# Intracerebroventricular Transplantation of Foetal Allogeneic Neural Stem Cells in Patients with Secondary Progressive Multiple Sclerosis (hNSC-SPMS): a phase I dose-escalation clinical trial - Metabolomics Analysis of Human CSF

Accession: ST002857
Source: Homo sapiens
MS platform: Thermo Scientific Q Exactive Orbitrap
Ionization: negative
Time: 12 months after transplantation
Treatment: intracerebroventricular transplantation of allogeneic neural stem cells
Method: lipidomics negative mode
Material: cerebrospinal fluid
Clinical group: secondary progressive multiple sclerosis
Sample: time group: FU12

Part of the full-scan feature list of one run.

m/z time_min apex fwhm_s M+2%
214.1086 0.06 9.6e3 7 -
215.1399 0.06 8.3e3 2 -
184.1166 0.09 8.8e3 6 -
671.1001 0.09 8.4e3 3 -
172.0618 0.09 7.2e3 5 -
298.1775 0.10 1.2e4 2 -
238.9898 0.10 1.0e4 5 -
303.1831 0.10 8.6e3 4 -
285.1360 0.10 8.1e3 4 -
317.1622 0.10 7.1e3 6 -
359.0150 0.11 9.7e3 5 -
256.8202 0.11 9.2e3 2 -
227.1035 0.11 8.2e3 4 -
238.9129 0.11 8.0e3 4 -
262.1200 0.11 1.0e4 6 -
201.1240 0.12 9.1e3 3 -
203.9405 0.13 1.2e4 2 -
288.1469 0.13 9.5e3 4 -
286.1666 0.13 9.2e3 4 -
172.0873 0.13 9.2e3 3 -
177.0856 0.13 9.0e3 2 -
231.1138 0.13 8.7e3 4 -
174.9333 0.13 8.4e3 4 -
132.9223 0.13 8.2e3 3 -
164.0457 0.13 8.0e3 4 -
197.1543 0.13 7.9e3 5 -
256.1304 0.13 7.8e3 3 -
276.1469 0.13 8.3e3 3 -
170.0717 0.15 9.4e3 3 -
645.1315 0.21 8.5e4 7 -
482.6701 0.23 1.2e5 5 -
200.9448 0.23 9.9e4 5 -
423.9414 0.23 9.3e4 6 -
378.8942 0.26 1.2e5 6 -
642.5953 0.26 1.1e5 5 -
666.5569 0.26 1.1e5 5 -
286.7724 0.26 1.1e5 6 -
316.9870 0.26 1.0e5 13 -
282.7783 0.26 1.0e5 5 -
324.8533 0.26 1.0e5 5 -
506.7147 0.26 9.5e4 5 -
486.6643 0.26 8.8e4 5 -
470.8027 0.28 1.2e5 6 -
286.9453 0.28 1.2e5 5 -
160.9979 0.28 1.1e5 6 -
600.7250 0.28 1.1e5 5 -
310.9899 0.28 1.1e5 8 -
332.8384 0.28 1.1e5 6 -
610.5949 0.28 1.1e5 5 -
474.9961 0.28 1.1e5 8 -
546.8872 0.28 1.1e5 6 -
516.7250 0.28 1.0e5 5 -
554.7182 0.28 1.0e5 6 -
390.7972 0.28 1.0e5 5 -
492.6802 0.28 1.0e5 5 -
446.7590 0.28 1.0e5 5 -
632.6424 0.28 1.0e5 5 -
818.7798 0.28 1.0e5 5 -
450.9518 0.28 9.9e4 5 -
320.8841 0.28 9.9e4 5 -
524.8399 0.28 9.4e4 5 -
460.8486 0.28 9.1e4 10 -
496.7597 0.28 8.4e4 6 -
548.8846 0.28 8.0e4 6 -
332.8644 0.28 7.1e4 6 -
578.7640 0.30 1.2e5 6 -
682.8138 0.30 1.1e5 8 -
412.8443 0.30 1.1e5 6 -
738.6913 0.30 1.0e5 5 -
782.7857 0.30 9.5e4 6 -
588.9422 0.30 9.4e4 5 -
518.9176 0.30 9.4e4 6 -
602.8092 0.32 1.2e5 7 -
808.9096 0.32 1.2e5 9 -
185.0425 0.32 1.2e5 10 -
588.8582 0.32 1.1e5 7 -
398.9900 0.32 1.0e5 13 -
570.9316 0.32 9.4e4 6 -
239.0772 0.32 8.7e4 8 -
460.9585 0.34 1.2e5 6 -
544.8507 0.34 1.2e5 5 -
706.8589 0.34 1.0e5 5 -
350.9634 0.34 9.5e4 12 -
774.9954 0.34 9.4e4 5 -
600.9213 0.34 9.3e4 8 -
164.0709 0.34 8.9e4 4 -
391.0722 0.34 8.7e4 5 -
198.8919 0.34 8.4e4 7 -
385.0089 0.34 8.3e4 5 -
306.9558 0.34 8.1e4 8 -
473.0748 0.34 7.7e4 6 -
470.9621 0.34 6.2e4 7 -
912.8772 0.36 1.2e5 5 -
495.0079 0.36 1.2e5 7 -
701.0238 0.36 1.1e5 5 -
820.9215 0.36 1.1e5 4 -
592.9396 0.36 1.1e5 4 -
706.8867 0.36 1.0e5 4 -
902.9246 0.36 1.0e5 4 -
224.9336 0.36 1.0e5 6 -
